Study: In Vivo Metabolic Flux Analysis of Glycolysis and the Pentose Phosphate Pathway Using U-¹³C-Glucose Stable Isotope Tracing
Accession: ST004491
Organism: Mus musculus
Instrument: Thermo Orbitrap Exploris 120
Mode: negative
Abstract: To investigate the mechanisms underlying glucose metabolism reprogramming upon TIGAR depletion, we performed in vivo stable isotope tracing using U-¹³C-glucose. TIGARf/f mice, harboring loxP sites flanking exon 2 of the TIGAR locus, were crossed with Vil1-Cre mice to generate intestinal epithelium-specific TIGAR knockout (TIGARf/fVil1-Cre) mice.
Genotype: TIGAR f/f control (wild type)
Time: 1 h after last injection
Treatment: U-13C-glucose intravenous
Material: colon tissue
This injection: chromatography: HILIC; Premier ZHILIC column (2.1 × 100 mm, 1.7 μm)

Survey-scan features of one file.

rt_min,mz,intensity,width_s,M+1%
4.69,131.0462,1.8e5,3,-
4.69,359.1195,1.7e5,2,-
4.70,215.0328,1.3e6,3,7
4.70,278.9814,4.2e5,4,5
4.70,112.0517,7.0e5,2,-
4.70,85.0295,6.5e5,3,-
4.70,201.0255,3.2e5,7,-
4.70,74.0247,2.3e5,8,-
4.70,71.0139,6.9e5,2,-
4.70,133.0142,3.8e5,1,-
4.70,88.0404,2.2e5,2,-
4.70,178.0721,2.2e5,3,-
4.71,116.9725,2.5e5,9,-
4.71,143.9915,2.5e5,5,-
4.71,195.0509,5.0e5,1,-
4.73,134.8947,5.5e5,1,-
4.74,154.9474,4.2e5,8,-
4.74,111.0088,3.2e5,2,-
4.74,117.9287,2.6e5,4,-
4.75,172.9579,2.9e5,6,-
4.75,542.0696,1.7e5,3,22
4.76,174.0884,4.1e5,2,20
4.76,131.0826,6.6e5,2,10
4.76,256.0915,2.3e5,3,23
4.77,134.8948,7.5e5,1,-
4.77,117.9287,3.3e5,1,-
4.77,191.0197,8.5e5,2,-
4.77,134.0472,2.5e5,5,-
4.79,179.0561,1.1e6,1,-
4.79,337.0778,2.5e5,2,23
4.79,147.0299,1.3e6,6,-
4.79,246.9918,4.7e5,2,-
4.79,117.9287,3.5e5,2,-
4.79,910.5744,2.9e5,2,-
4.79,228.9446,1.1e6,2,7
4.79,111.0088,1.0e6,2,14
4.79,89.0244,9.7e5,3,-
4.79,298.0239,6.2e5,4,-
4.79,692.0392,6.1e5,3,29
4.79,602.0489,4.9e5,2,26
4.79,99.0085,4.2e5,2,-
4.79,672.0053,4.0e5,2,29
4.79,758.0687,3.8e5,3,28
4.79,632.0179,3.4e5,3,-
4.79,88.0404,3.1e5,3,-
4.79,774.0424,2.6e5,4,31
4.79,290.0340,2.3e5,2,-
4.79,216.8538,1.9e5,2,-
4.79,902.5874,1.9e5,3,98
4.79,650.0575,1.8e5,2,-
4.79,602.5509,1.7e5,2,75
4.79,652.0208,1.7e5,4,-
4.80,577.0968,9.0e5,2,16
4.80,202.0788,6.3e5,3,20
4.80,134.0473,4.3e5,10,-
4.80,85.0043,3.7e5,16,-
4.80,203.0866,3.6e5,2,-
4.80,168.9894,2.9e5,35,-
4.80,594.5634,2.6e5,3,-
4.80,112.0517,9.1e5,8,-
4.80,676.0653,8.7e5,4,24
4.80,616.0438,4.1e5,4,19
4.80,236.9528,2.6e5,9,-
4.80,406.0017,2.6e5,2,-
4.80,911.0757,2.3e5,2,66
4.80,100.9336,2.0e5,3,-
4.80,325.9908,2.0e5,2,-
4.80,304.9790,1.8e5,3,-
4.81,179.0561,9.8e5,5,-
4.81,136.8917,8.0e5,3,-
4.81,348.0870,6.5e5,1,17
4.81,195.9058,5.8e5,8,-
4.81,378.1043,2.9e5,2,19
4.81,192.9114,2.2e5,6,-
4.81,114.9341,2.2e5,9,-
4.81,176.8953,2.2e5,6,-
4.81,667.9947,1.7e5,4,-
4.81,378.0976,6.3e5,2,25
4.81,158.9391,3.9e5,7,-
4.81,135.8948,3.6e5,3,-
4.81,73.0295,2.0e5,11,-
4.83,141.0170,1.3e6,5,-
4.83,214.0486,7.7e5,1,-
4.83,172.9579,3.0e5,3,-
4.84,201.0255,3.0e5,8,-
4.84,134.8949,6.8e5,1,-
4.84,272.8832,5.6e5,8,-
4.84,146.9660,3.5e5,2,-
4.85,114.0560,1.8e5,2,-
4.86,299.0262,9.4e5,4,-
4.86,410.5634,5.1e5,3,38
4.86,75.0088,2.5e5,9,-
4.86,185.0566,2.4e5,1,-
4.86,140.0118,1.5e6,1,-
4.86,134.8948,8.7e5,2,-
4.86,631.0668,1.9e5,2,-
4.86,74.0247,1.7e5,7,-
4.87,147.0299,1.1e6,4,-
4.87,89.0244,8.8e5,3,-
4.87,112.0517,8.4e5,7,-
4.87,135.0299,6.3e5,6,-
4.87,114.0561,6.0e5,1,-
4.87,101.0244,4.2e5,3,9
4.87,549.0637,3.3e5,3,-
4.87,85.0295,2.9e5,9,-
4.87,362.0857,2.6e5,4,-
4.87,167.0461,2.4e5,1,-
4.87,770.1271,1.7e5,3,26
4.87,191.0197,8.7e5,2,-
4.87,186.0601,2.8e5,2,17
4.87,171.0064,2.2e5,2,-
4.88,133.0143,1.1e6,2,-
4.88,185.0568,9.1e5,2,-
4.88,704.0982,8.9e5,3,24
4.88,202.0788,6.5e5,4,16
4.88,941.1358,3.9e5,2,35
4.88,158.0459,3.9e5,2,-
4.88,556.1648,2.7e5,4,26
4.88,201.0711,2.0e5,4,-
4.88,688.1242,1.4e6,3,17
4.88,429.1044,1.3e6,2,10
4.88,152.9959,1.2e6,3,6
4.88,666.1427,9.3e5,2,24
4.88,89.0244,9.0e5,7,-
4.88,129.0196,7.9e5,2,-
4.88,881.1983,7.5e5,2,28
4.88,78.9590,7.3e5,3,-
4.88,859.2159,6.6e5,2,20
4.88,925.1619,4.6e5,2,23
4.88,919.1543,4.3e5,2,23
4.88,203.0867,3.8e5,4,-
4.88,273.1205,3.4e5,3,18
4.88,167.0462,3.1e5,1,-
4.88,88.0404,2.8e5,10,-
4.88,311.9794,2.7e5,3,-
4.88,897.1722,2.1e5,2,28
4.88,480.0653,2.1e5,2,31
4.88,243.0275,1.3e6,2,9
4.88,903.1810,5.6e5,2,35
4.88,115.0037,5.2e5,4,-
4.88,314.9734,4.8e5,2,26
4.88,458.0834,3.5e5,2,16
4.88,277.9527,2.7e5,2,-
4.88,682.1173,2.4e5,2,22
4.88,134.0176,2.1e5,3,-
4.88,701.0781,2.1e5,2,29
4.88,644.1601,1.9e5,2,-
4.88,473.0683,1.8e5,4,-
4.89,133.0143,1.1e6,2,-
4.89,533.0895,4.2e5,4,-
4.89,103.0037,2.9e5,7,-
4.89,608.1502,2.8e5,3,21
4.89,116.0717,1.9e5,4,-
4.89,119.0170,1.7e5,23,-
4.89,256.2363,1.7e5,35,-
4.89,786.1015,1.7e5,3,-
4.90,296.0517,1.1e6,4,11
4.90,378.0547,2.0e5,5,-
4.90,239.1150,4.4e5,3,8
4.90,272.0072,3.0e5,5,-
4.90,296.0987,1.9e5,2,-
4.91,134.8948,7.8e5,2,-
4.91,131.0350,2.4e5,3,13
4.92,288.1202,1.1e6,3,32
4.93,135.0299,4.4e5,3,-
4.93,310.1021,3.4e5,3,28
4.93,445.1312,2.0e5,3,18
4.93,201.0255,3.0e5,1,-
4.94,324.0937,1.1e6,3,13
4.94,116.0353,1.9e5,3,-
4.94,236.0776,1.8e5,3,12
4.95,87.0087,4.2e5,1,-
4.96,135.0301,3.1e5,2,-
4.96,201.0255,3.0e5,1,-
4.97,143.9914,2.0e5,4,-
4.97,114.9341,1.7e5,10,-
4.97,141.0170,1.4e6,11,-
4.97,305.0231,1.8e5,8,-
4.98,146.9660,4.5e5,8,-
4.98,87.0087,4.0e5,1,-
4.98,172.9579,3.9e5,9,-
4.98,117.9287,3.7e5,7,-
4.98,85.0043,2.9e5,2,-
4.98,134.0472,2.4e5,3,-
4.98,196.9943,2.0e5,8,-
4.98,232.9247,1.7e5,8,-
4.98,154.9474,5.4e5,9,-
4.98,201.0255,3.1e5,2,-
4.99,99.0087,2.5e5,1,6
5.00,143.9914,2.2e5,1,-
5.00,301.1518,4.1e5,3,13
5.00,236.9528,2.3e5,11,-
5.01,272.8832,7.2e5,9,-
5.01,273.8831,1.7e5,9,-
5.01,535.0844,4.7e5,22,-
5.02,143.9915,1.8e5,2,-
5.03,201.0255,3.1e5,8,-
5.03,195.0510,8.4e5,2,-
5.03,154.0622,2.8e5,10,8
5.03,168.0336,2.6e5,2,-
5.04,112.0517,7.5e5,5,-
5.04,195.9058,5.9e5,10,11
5.04,448.0174,2.3e5,2,-
5.04,432.0435,2.1e5,2,16
5.04,350.0403,6.2e5,2,21
5.04,366.0143,4.1e5,2,12
5.04,321.1303,2.7e5,2,11
5.05,344.0323,8.5e5,3,15
5.05,686.0994,3.4e5,2,30
5.05,695.0802,2.9e5,2,26
5.05,679.1063,2.6e5,2,38
5.05,245.1143,2.5e5,2,-
5.05,133.0143,1.4e6,2,-
5.05,195.0510,8.1e5,4,-
5.05,657.1246,5.7e5,2,30
5.05,651.1167,5.1e5,2,31
5.05,136.8917,4.7e5,3,-
5.05,673.0990,3.6e5,2,40
5.06,89.0244,8.2e5,5,-
5.06,115.0037,5.7e5,5,-
5.06,116.0717,1.6e5,15,-
5.06,254.0783,9.5e5,3,14
5.06,192.0230,7.9e5,1,-
5.06,128.0353,5.9e5,4,-
5.06,307.0745,5.9e5,3,-
5.06,72.5715,5.6e5,1,-
5.06,697.1036,4.8e5,4,24
5.06,143.0462,4.5e5,2,-
5.06,160.0074,3.7e5,3,-
5.06,307.9802,3.2e5,2,21
5.06,177.0339,3.0e5,3,-
5.06,210.0884,2.8e5,2,-
5.06,326.9906,2.6e5,2,31
5.06,404.0071,2.0e5,3,-
5.06,346.0402,2.0e5,2,-
5.06,1004.1873,1.9e5,2,58
5.06,323.9963,1.7e5,3,-
5.07,112.0517,8.3e5,2,-
5.07,134.0471,3.9e5,1,-
5.07,713.0777,3.8e5,4,24
5.07,613.1602,3.4e5,2,24
5.07,88.0404,2.7e5,7,-
5.07,366.9972,2.6e5,4,-
5.07,982.2057,2.6e5,2,56
5.07,1020.1597,1.7e5,1,-
5.07,87.0087,1.2e6,13,-
5.07,691.0957,6.6e5,4,33
5.07,85.0295,4.6e5,2,-
5.07,85.0043,3.6e5,26,-
5.07,179.0462,2.3e5,2,-
5.07,334.0716,2.2e5,5,-
5.07,574.1559,1.6e5,3,-
5.07,1022.1844,5.2e5,3,40
5.07,286.9865,2.1e5,3,-
5.08,72.5715,8.3e5,2,-
5.08,77.0136,6.4e5,1,-
5.08,165.0404,5.4e5,5,-
5.08,72.6829,2.1e5,2,-
5.08,413.0806,1.9e5,5,-
5.08,1038.1580,1.8e5,3,44
5.08,347.0528,8.1e5,3,-
5.08,134.0472,6.0e5,10,-
5.08,1000.2029,3.1e5,2,58
5.09,665.1394,6.0e5,2,29
5.09,85.0295,5.5e5,4,13
5.09,351.0724,2.6e5,3,24
5.09,556.0933,2.3e5,3,-
5.09,228.9446,1.7e5,5,-
5.09,538.0828,1.0e6,3,22
5.09,731.0748,7.5e5,3,20
5.09,1040.1823,5.3e5,2,48
5.09,523.9583,4.0e5,3,24
5.09,350.0693,2.7e5,4,-
5.09,335.0649,1.7e5,2,-
5.09,698.1353,1.6e5,2,-
5.10,428.0588,1.4e6,4,13
5.10,112.0517,9.0e5,12,-
5.10,443.9866,5.4e5,3,-
5.10,450.0408,4.2e5,2,-
5.10,424.0331,3.7e5,4,16
5.10,651.1414,3.2e5,3,-
5.10,418.0018,3.0e5,3,33
5.10,406.0222,2.8e5,4,-
5.10,466.0145,2.7e5,3,-
5.10,753.0564,2.7e5,2,-
5.10,737.0828,2.6e5,3,40
5.11,161.0456,7.5e5,3,9
5.11,368.0376,4.0e5,4,20
5.11,71.0139,3.0e5,12,-
5.11,99.0452,2.0e5,2,-
5.11,444.0328,3.8e5,4,-
5.11,192.9114,2.2e5,3,-
5.11,404.0145,1.9e5,3,-
5.11,431.0333,1.8e5,4,-
5.11,245.9711,3.4e5,2,-
5.11,110.9851,2.7e5,1,-
5.12,403.5556,1.3e6,3,34
5.12,178.8842,7.9e5,1,-
5.12,146.0459,5.6e5,2,-
5.12,141.0170,8.2e5,4,-
5.12,103.0037,2.9e5,8,-
5.12,830.1004,2.6e5,2,39
5.13,197.8950,1.4e6,1,-
5.13,808.1185,9.6e5,3,33
5.13,273.1204,4.1e5,3,15
5.13,496.0043,2.6e5,2,-
5.13,147.0299,7.7e5,2,-
5.13,480.0303,7.0e5,2,14
5.13,1009.1646,5.7e5,3,35
5.13,304.0787,5.6e5,6,-
5.13,270.8773,5.1e5,4,-
5.13,562.0357,3.0e5,3,-
5.13,460.0255,1.8e5,4,-
5.14,344.9684,2.8e5,5,-
5.14,86.0110,3.7e5,1,-
5.15,179.8844,4.4e5,2,-
5.15,969.1853,2.7e5,4,52
5.15,470.9086,2.1e5,2,-
5.15,232.0826,1.7e5,3,-
5.15,382.8698,1.1e6,2,15
5.15,244.9598,6.9e5,3,-
5.15,306.9810,5.8e5,2,-
5.15,212.9335,4.6e5,3,-
5.15,265.9335,4.6e5,2,-
5.15,924.0424,3.7e5,2,39
5.15,147.0491,3.2e5,1,-
5.15,176.8898,2.9e5,4,-
5.15,760.0790,2.6e5,3,35
5.15,299.0357,2.3e5,4,-
5.15,684.0839,2.2e5,3,-
5.15,358.9159,2.1e5,2,-
5.15,518.0151,2.0e5,4,-
5.15,260.9337,2.0e5,3,-
5.15,744.1051,1.7e5,3,35
5.16,222.9778,1.3e6,2,-
5.16,128.0353,1.1e6,1,-
5.16,652.0463,8.9e5,2,28
5.16,812.0505,5.8e5,3,26
5.16,86.0110,4.9e5,2,-
5.16,436.8933,4.7e5,2,-
5.16,908.0696,4.5e5,2,38
5.16,930.0510,3.2e5,3,43
5.16,393.0177,2.6e5,3,-
5.16,119.0170,1.8e5,4,-
5.16,779.1111,1.8e5,2,-
5.16,342.9113,1.3e6,3,-
5.16,266.9309,3.0e5,3,-
5.16,425.0807,2.7e5,3,-
5.16,73.5673,2.6e5,3,-
5.16,96.9695,2.5e5,3,-
5.16,283.9441,2.5e5,3,-
5.16,453.1016,2.2e5,3,-
5.16,545.0707,2.0e5,3,-
5.16,194.9004,1.0e6,4,-
5.16,179.8844,7.5e5,2,13
5.16,180.9000,5.9e5,4,-
5.16,208.9160,4.3e5,3,-
5.16,674.0283,2.9e5,3,-
5.16,80.9633,2.4e5,3,-
5.16,265.9376,2.2e5,2,-
5.16,544.0672,2.2e5,2,-
5.16,946.0242,2.1e5,3,-
5.17,129.0194,1.0e6,6,15
5.17,103.0594,9.0e5,1,-
5.17,149.0559,8.3e5,1,-
5.17,211.9107,7.9e5,4,17
5.17,100.9335,5.5e5,1,-
5.17,250.9184,2.8e5,4,-
5.17,698.1819,2.0e5,3,-
5.17,665.1114,1.7e5,4,-
5.17,290.8855,1.7e5,3,-
5.17,195.0510,9.4e5,2,-
5.17,809.1551,7.4e5,2,39
5.17,831.1374,6.7e5,2,42
5.17,289.8878,4.6e5,5,-
5.17,221.0771,4.1e5,1,-
5.17,330.0766,3.7e5,2,-
5.17,282.0384,2.2e5,2,-
5.17,96.9694,2.1e5,3,-
5.17,260.9658,1.8e5,4,-
5.18,307.1147,1.2e6,2,-
5.18,238.0391,1.2e6,2,7
5.18,266.9400,8.9e5,2,-
5.18,281.9840,8.5e5,2,-
5.18,362.0412,7.7e5,3,22
5.18,218.0670,7.4e5,2,-
5.18,280.0204,7.2e5,2,17
5.18,131.0454,4.9e5,2,-
5.18,219.0704,2.9e5,2,-
5.18,331.0549,2.7e5,2,-
5.18,225.0993,2.4e5,2,-
5.18,535.5858,2.4e5,2,-
5.18,74.0247,1.9e5,19,-
5.18,419.1072,1.7e5,1,-
5.18,343.9107,1.7e5,3,-
5.18,104.0628,9.9e5,2,-
5.18,89.0244,8.8e5,5,-
5.18,225.0616,5.5e5,6,-
5.18,101.0244,4.7e5,8,-
5.18,99.0088,3.9e5,7,-
